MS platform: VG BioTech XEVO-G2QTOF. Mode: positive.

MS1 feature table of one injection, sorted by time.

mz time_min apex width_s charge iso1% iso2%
139.964 0.31 2.1e2 2 - - -
107.952 0.32 1.8e2 4 - - -
142.963 0.35 2.4e2 3 - - -
161.967 0.35 1.8e2 4 - - -
147.933 0.35 1.5e2 3 - - -
96.961 0.36 2.0e2 7 - - -
128.952 0.37 3.5e2 2 - - -
143.958 0.37 2.8e2 9 - - -
113.966 0.37 2.4e2 5 - - -
97.967 0.38 1.7e2 2 - - -
140.994 0.38 1.5e2 1 - - -
158.005 0.39 3.1e2 2 - - -
102.012 0.39 1.4e2 5 - - -
107.949 0.39 2.1e2 2 - - -
171.990 0.40 1.7e2 4 - - -
182.962 0.40 1.3e2 4 - - -
184.986 0.42 2.7e2 13 - - -
158.000 0.42 2.5e2 5 - - -
130.009 0.42 1.8e2 8 - - -
145.954 0.42 1.4e2 3 - - -
139.963 0.43 2.7e2 2 - - -
156.967 0.43 2.2e2 3 - - -
97.970 0.43 2.0e2 2 - - -
159.957 0.44 1.4e2 3 - - -
163.941 0.45 4.0e2 7 - - -
187.963 0.45 1.4e2 3 - - -
146.937 0.46 1.7e2 1 - - -
117.932 0.47 1.8e2 3 - - -
154.970 0.47 1.3e2 3 - - -
118.941 0.50 4.0e2 5 - - -
128.949 0.51 5.6e2 5 - - -
96.959 0.51 1.6e2 3 - - -
89.939 0.51 1.4e2 5 - - -
153.128 0.51 1.3e2 4 - - -
102.014 0.52 1.7e2 4 - - -
139.965 0.52 1.3e2 5 - - -
182.959 0.52 1.6e2 5 - - -
156.965 0.53 2.4e2 2 - - -
139.961 0.53 2.2e2 3 - - -
158.004 0.53 3.0e2 7 - - -
97.972 0.53 1.4e2 3 - - -
156.961 0.55 2.0e2 6 - - -
136.953 0.55 1.5e2 6 - - -
118.945 0.55 1.5e2 3 - - -
142.960 0.56 2.5e2 6 - - -
159.972 0.56 1.9e2 5 - - -
156.969 0.56 1.8e2 3 - - -
145.925 0.56 1.6e2 3 - - -
140.992 0.56 1.3e2 3 - - -
143.962 0.57 2.4e2 3 - - -
145.930 0.57 2.1e2 11 - - -
146.936 0.57 1.3e2 8 - - -
163.938 0.57 4.3e2 3 - - -
142.956 0.57 1.7e2 3 - - -
184.990 0.57 1.4e2 3 - - -
107.950 0.59 2.2e2 8 - - -
142.963 0.59 1.7e2 2 - - -
97.968 0.60 2.2e2 4 - - -
182.991 0.61 2.5e2 3 - - -
182.960 0.61 1.4e2 5 - - -
131.928 0.61 1.3e2 5 - - -
158.001 0.62 2.8e2 6 - - -
113.968 0.62 1.8e2 5 - - -
158.003 0.62 3.1e2 6 - - -
139.962 0.65 3.5e2 5 - - -
96.963 0.65 1.4e2 3 - - -
130.007 0.66 2.4e2 3 - - -
145.954 0.66 1.3e2 4 - - -
164.948 0.66 1.5e2 3 - - -
153.127 0.66 1.3e2 2 - - -
186.980 0.66 1.3e2 3 - - -
143.959 0.67 3.2e2 3 - - -
142.962 0.68 2.3e2 3 - - -
102.013 0.68 1.6e2 5 - - -
184.989 0.68 1.4e2 3 - - -
244.945 0.71 3.3e2 4 - - -
95.043 0.72 1.5e2 4 - - -
73.532 0.73 6.7e2 3 - - -
87.994 0.73 6.1e2 3 - - -
82.537 0.73 4.9e2 3 - - -
296.940 0.73 4.3e2 3 - - -
68.981 0.73 4.0e2 3 - - -
82.013 0.73 3.9e2 3 - - -
66.018 0.73 3.7e2 3 - - -
88.990 0.73 3.6e2 4 - - -
94.045 0.75 6.4e2 7 - - -
265.932 0.75 5.1e2 3 - - -
158.011 0.75 3.3e2 3 - - -
151.949 0.75 3.3e2 3 - - -
157.014 0.75 3.1e2 3 - - -
161.126 0.85 4.9e2 3 - - -
517.014 0.87 4.6e2 9 - - -
116.033 0.87 3.4e2 4 - - -
115.038 0.93 8.1e2 8 - - -
112.999 0.93 5.4e2 6 - - -
97.029 0.93 4.4e2 7 - - -
186.073 0.93 3.3e2 7 - - -
158.080 0.93 2.5e2 9 - - -
99.044 0.93 2.3e2 6 - - -
87.043 0.93 2.3e2 7 - - -
543.143 0.95 8.4e2 8 - - -
205.118 0.95 7.2e2 6 - - -
85.028 0.95 6.3e2 9 - - -
69.033 0.95 6.1e2 6 - - -
163.060 0.95 5.2e2 8 - - -
543.121 0.95 4.9e2 7 - - -
396.043 0.95 3.7e2 11 - - -
83.050 0.95 2.2e2 5 - - -
396.147 0.97 7.2e2 5 - - -
114.054 0.97 4.8e2 11 - - -
576.101 0.97 4.2e2 4 - - -
166.089 0.97 3.5e2 9 - - -
152.056 0.97 3.4e2 7 - - -
344.124 0.97 3.2e2 5 - - -
578.102 0.97 3.0e2 10 - - -
665.121 0.97 2.6e2 6 - - -
143.085 0.97 2.4e2 10 - - -
397.042 0.97 2.1e2 8 - - -
377.160 0.97 1.8e2 8 - - -
723.197 0.97 1.6e2 8 - - -
218.107 0.97 1.6e2 7 - - -
664.129 0.99 7.5e2 8 - - -
307.082 0.99 4.6e2 7 - - -
405.016 1.01 3.6e2 7 - - -
405.000 1.01 2.8e2 8 - - -
139.044 1.01 2.0e2 6 - - -
264.021 1.01 1.8e2 9 - - -
486.026 1.01 1.7e2 8 - - -
146.084 1.01 1.5e2 5 - - -
608.085 1.01 1.4e2 8 - - -
277.036 1.02 5.7e2 13 - - -
133.050 1.02 5.1e2 16 - - -
206.105 1.02 3.8e2 16 - - -
294.001 1.02 1.9e2 7 - - -
290.093 1.02 1.7e2 12 - - -
407.013 1.02 1.6e2 7 - - -
230.989 1.06 2.7e2 9 - - -
171.029 1.07 2.5e2 12 - - -
128.039 1.07 1.8e2 11 - - -
115.038 1.08 5.9e2 11 - - -
202.948 1.08 4.0e2 3 - - -
216.967 1.08 2.3e2 7 - - -
207.047 1.08 2.2e2 6 - - -
619.978 1.08 1.4e2 3 - - -
274.936 1.08 1.3e2 3 - - -
172.060 1.09 5.1e2 8 - - -
277.936 1.09 4.6e2 8 - - -
347.152 1.09 1.7e2 3 - - -
89.023 1.09 1.7e2 6 - - -
366.028 1.09 1.5e2 4 - - -
142.050 1.10 1.8e2 13 - - -
305.967 1.10 1.6e2 8 - - -
332.562 1.10 1.6e2 10 - - -
367.997 1.10 1.5e2 5 - - -
118.083 1.11 4.8e2 5 - - -
128.109 1.11 2.9e2 9 - - -
393.982 1.11 1.5e2 7 - - -
150.075 1.12 3.3e2 10 - - -
143.033 1.12 6.2e2 17 - - -
205.950 1.12 4.9e2 8 - - -
128.034 1.12 3.5e2 3 - - -
157.050 1.12 2.0e2 3 - - -
349.951 1.12 1.7e2 7 - - -
192.049 1.12 1.6e2 4 - - -
177.957 1.12 1.6e2 2 - - -
202.952 1.13 6.4e2 11 - - -
277.031 1.13 4.8e2 4 - - -
277.971 1.13 3.2e2 4 - - -
101.023 1.13 2.9e2 17 - - -
111.042 1.13 2.6e2 3 - - -
245.116 1.13 2.4e2 6 - - -
129.052 1.13 1.4e2 5 - - -
302.066 1.14 5.7e2 6 - - -
146.080 1.14 4.7e2 5 - - -
172.064 1.14 2.3e2 13 - - -
189.092 1.14 1.5e2 3 - - -
150.058 1.14 1.4e2 8 - - -
130.052 1.15 3.0e2 9 - - -
259.961 1.15 1.6e2 4 - - -
161.062 1.15 1.4e2 7 - - -
275.998 1.15 1.4e2 4 - - -
120.068 1.15 1.4e2 4 - - -
405.012 1.16 4.2e2 9 - - -
300.056 1.18 1.9e2 3 - - -
131.033 1.18 1.8e2 11 - - -
176.091 1.18 1.3e2 10 - - -
162.076 1.19 7.6e2 9 - - -
113.962 1.19 2.1e2 6 - - -
189.036 1.19 6.3e2 5 - - -
128.071 1.19 2.5e2 3 - - -
145.050 1.19 2.1e2 4 - - -
172.096 1.19 2.0e2 1 - - -
136.060 1.19 1.8e2 4 - - -
141.958 1.20 4.3e2 6 - - -
161.042 1.20 2.0e2 4 - - -
141.017 1.20 1.8e2 5 - - -
437.972 1.20 1.6e2 4 - - -
72.081 1.21 4.1e2 4 - - -
130.966 1.21 3.8e2 12 - - -
128.950 1.21 2.8e2 9 - - -
127.041 1.21 1.9e2 6 - - -
356.150 1.21 1.9e2 2 - - -
111.044 1.21 1.3e2 8 - - -
130.048 1.21 3.2e2 3 - - -
256.082 1.21 2.8e2 2 - - -
245.113 1.21 2.4e2 6 - - -
393.991 1.21 1.8e2 6 - - -
97.029 1.21 1.4e2 3 - - -
129.057 1.22 1.5e2 5 - - -
259.970 1.22 1.3e2 3 - - -
152.059 1.23 4.5e2 4 - - -
302.070 1.23 3.1e2 3 - - -
138.058 1.23 2.4e2 9 - - -
124.033 1.23 1.4e2 3 - - -
124.038 1.24 4.6e2 3 - - -
131.035 1.24 2.0e2 3 - - -
133.053 1.24 1.7e2 7 - - -
230.981 1.24 1.3e2 3 - - -
153.129 1.24 1.3e2 10 - - -
256.077 1.24 4.0e2 2 - - -
381.072 1.24 4.0e2 5 - - -
146.083 1.24 3.6e2 8 - - -
201.959 1.24 1.8e2 5 - - -
145.046 1.24 1.7e2 3 - - -
245.944 1.25 1.3e2 4 - - -
245.111 1.25 1.3e2 2 - - -
146.092 1.25 3.8e2 3 - - -
437.964 1.25 1.8e2 4 - - -
147.029 1.26 4.1e2 2 - - -
263.950 1.26 1.9e2 8 - - -
382.014 1.26 1.6e2 10 - - -
337.090 1.26 1.5e2 3 - - -
111.008 1.27 5.3e2 4 - - -
335.942 1.27 4.1e2 5 - - -
393.977 1.27 3.4e2 4 - - -
187.001 1.27 1.3e2 7 - - -
230.991 1.27 5.0e2 10 - - -
175.023 1.27 4.2e2 4 - - -
143.036 1.27 3.7e2 5 - - -
263.961 1.27 3.4e2 5 - - -
113.965 1.27 1.7e2 3 - - -
217.128 1.27 1.6e2 3 - - -
203.049 1.28 2.7e2 10 - - -
162.113 1.28 2.4e2 5 - - -
201.951 1.28 1.4e2 5 - - -
128.107 1.29 7.0e2 5 - - -
172.060 1.29 6.0e2 5 - - -
507.025 1.29 1.5e2 6 - - -
160.097 1.30 6.8e2 4 - - -
405.006 1.30 2.6e2 7 - - -
160.133 1.34 8.1e2 6 - - -
227.074 1.34 2.4e2 6 - - -
216.085 1.34 1.9e2 6 - - -
133.031 1.34 1.9e2 5 - - -
424.145 1.35 3.9e2 8 - - -
148.060 1.35 3.1e2 10 - - -
150.057 1.35 3.1e2 8 - - -
277.036 1.35 3.1e2 4 - - -
496.070 1.35 3.0e2 6 - - -
145.050 1.35 2.7e2 8 - - -
325.109 1.35 1.5e2 9 - - -
578.106 1.37 5.8e2 7 - - -
323.978 1.37 3.8e2 6 - - -
337.201 1.37 1.8e2 4 - - -
525.192 1.39 8.2e2 8 - - -
231.095 1.39 3.8e2 6 - - -
245.114 1.39 3.7e2 8 - - -
317.013 1.41 2.4e2 9 - - -
229.154 1.41 2.2e2 7 - - -
407.021 1.41 2.1e2 8 - - -
444.181 1.42 4.3e2 6 - - -
581.123 1.42 2.8e2 7 - - -
233.978 1.42 2.7e2 8 - - -
174.079 1.42 2.6e2 6 - - -
414.046 1.42 2.2e2 7 - - -
497.080 1.42 1.9e2 11 - - -
427.012 1.42 1.7e2 9 - - -
415.054 1.42 1.6e2 4 - - -
772.123 1.42 1.4e2 8 - - -
102.055 1.43 6.6e2 15 - - -
305.969 1.43 2.0e2 7 - - -
184.076 1.43 1.4e2 8 - - -
269.151 1.46 4.9e2 5 - - -
167.082 1.46 4.4e2 8 - - -
382.023 1.46 4.1e2 9 - - -
772.153 1.46 2.1e2 8 - - -
309.167 1.46 2.1e2 6 - - -
498.090 1.46 1.8e2 6 - - -
269.148 1.48 5.4e2 5 - - -
773.160 1.48 2.5e2 5 - - -
206.103 1.48 2.2e2 6 - - -
527.197 1.48 2.1e2 9 - - -
580.103 1.49 2.9e2 7 - - -
114.054 1.49 2.4e2 4 - - -
426.006 1.49 2.3e2 8 - - -
203.054 1.49 1.6e2 10 - - -
437.974 1.50 5.7e2 6 - - -
144.101 1.50 1.6e2 4 - - -
393.983 1.51 7.1e2 5 - - -
111.007 1.51 5.9e2 7 - - -
175.023 1.51 3.7e2 8 - - -
98.984 1.51 1.9e2 13 - - -
147.028 1.53 6.8e2 8 - - -
335.942 1.53 4.5e2 10 - - -
263.956 1.53 3.3e2 10 - - -
120.066 1.53 2.5e2 12 - - -
291.949 1.53 2.1e2 10 - - -
189.035 1.53 2.1e2 11 - - -
241.155 1.53 1.6e2 7 - - -
282.116 1.54 2.5e2 4 - - -
409.013 1.54 1.9e2 7 - - -
143.958 1.54 1.6e2 5 - - -
147.930 1.54 1.3e2 6 - - -
201.956 1.55 3.8e2 11 - - -
206.015 1.55 2.3e2 8 - - -
147.076 1.55 1.6e2 13 - - -
148.060 1.56 2.3e2 21 - - -
146.080 1.60 5.9e2 9 - - -
84.047 1.60 5.1e2 7 - - -
142.091 1.60 2.1e2 11 - - -
332.555 1.60 1.8e2 3 - - -
524.063 1.60 1.7e2 8 - - -
664.119 1.60 5.2e2 5 - - -
206.100 1.60 3.0e2 8 - - -
120.063 1.60 1.7e2 3 - - -
251.138 1.61 2.6e2 6 - - -
170.080 1.61 2.6e2 10 - - -
139.096 1.61 1.8e2 7 - - -
241.150 1.61 1.5e2 9 - - -
256.130 1.62 3.7e2 3 - - -
401.187 1.62 3.6e2 8 - - -
113.963 1.62 1.8e2 8 - - -
111.009 1.63 2.5e2 3 - - -
147.045 1.63 1.5e2 2 - - -
123.054 1.64 4.0e2 8 - - -
332.566 1.64 2.5e2 9 - - -
146.127 1.64 2.5e2 8 - - -
189.042 1.65 2.0e2 9 - - -
174.075 1.65 1.4e2 3 - - -
182.960 1.65 1.7e2 4 - - -
128.951 1.66 2.8e2 19 - - -
219.048 1.66 2.0e2 3 - - -
228.965 1.66 1.4e2 9 - - -
190.070 1.67 3.0e2 12 - - -
664.133 1.67 1.9e2 2 - - -
143.961 1.67 1.8e2 1 - - -
344.090 1.67 1.6e2 6 - - -
202.952 1.68 5.2e2 10 - - -
158.002 1.68 4.8e2 8 - - -
130.008 1.68 3.3e2 9 - - -
153.038 1.68 2.2e2 4 - - -
157.096 1.69 2.1e2 6 - - -
211.061 1.69 2.1e2 2 - - -
106.994 1.69 1.4e2 2 - - -
160.103 1.70 5.2e2 1 - - -
184.985 1.70 1.9e2 5 - - -
102.011 1.70 1.8e2 4 - - -
262.999 1.70 1.3e2 5 - - -
141.959 1.70 6.3e2 7 - - -
157.051 1.70 1.5e2 3 - - -
245.110 1.71 2.5e2 4 - - -
376.157 1.71 2.0e2 7 - - -
115.039 1.71 1.7e2 6 - - -
190.075 1.73 2.9e2 9 - - -
172.061 1.73 2.6e2 4 - - -
275.015 1.73 2.2e2 4 - - -
159.029 1.74 5.3e2 8 - - -
142.122 1.74 3.8e2 4 - - -
244.082 1.74 3.7e2 3 - - -
262.090 1.74 3.7e2 4 - - -
205.035 1.74 2.5e2 4 - - -
181.099 1.74 2.1e2 8 - - -
133.049 1.74 1.5e2 2 - - -
191.054 1.74 1.3e2 7 - - -
136.075 1.75 6.2e2 7 - - -
219.047 1.75 3.3e2 5 - - -
262.094 1.75 2.6e2 5 - - -
130.084 1.75 1.7e2 14 - - -
302.066 1.75 1.5e2 5 - - -
204.032 1.75 1.5e2 6 - - -
85.029 1.75 1.4e2 4 - - -
264.106 1.76 2.7e2 7 - - -
222.042 1.76 2.2e2 8 - - -
147.042 1.76 1.8e2 5 - - -
101.024 1.77 6.4e2 5 - - -
561.228 1.77 4.4e2 6 1 27 -
219.052 1.77 3.6e2 8 - - -
563.258 1.77 3.2e2 5 - - -
183.088 1.77 2.6e2 7 - - -
157.048 1.77 1.9e2 3 - - -
100.042 1.77 1.4e2 6 - - -
142.049 1.79 6.8e2 7 - - -
420.221 1.79 5.1e2 8 - - -
563.243 1.79 3.7e2 5 1 55 -
123.044 1.79 3.5e2 6 - - -
171.029 1.79 2.4e2 7 - - -
222.046 1.79 2.1e2 4 - - -
158.118 1.79 1.7e2 6 - - -
499.190 1.79 1.7e2 5 - - -
221.091 1.80 8.0e2 4 - - -
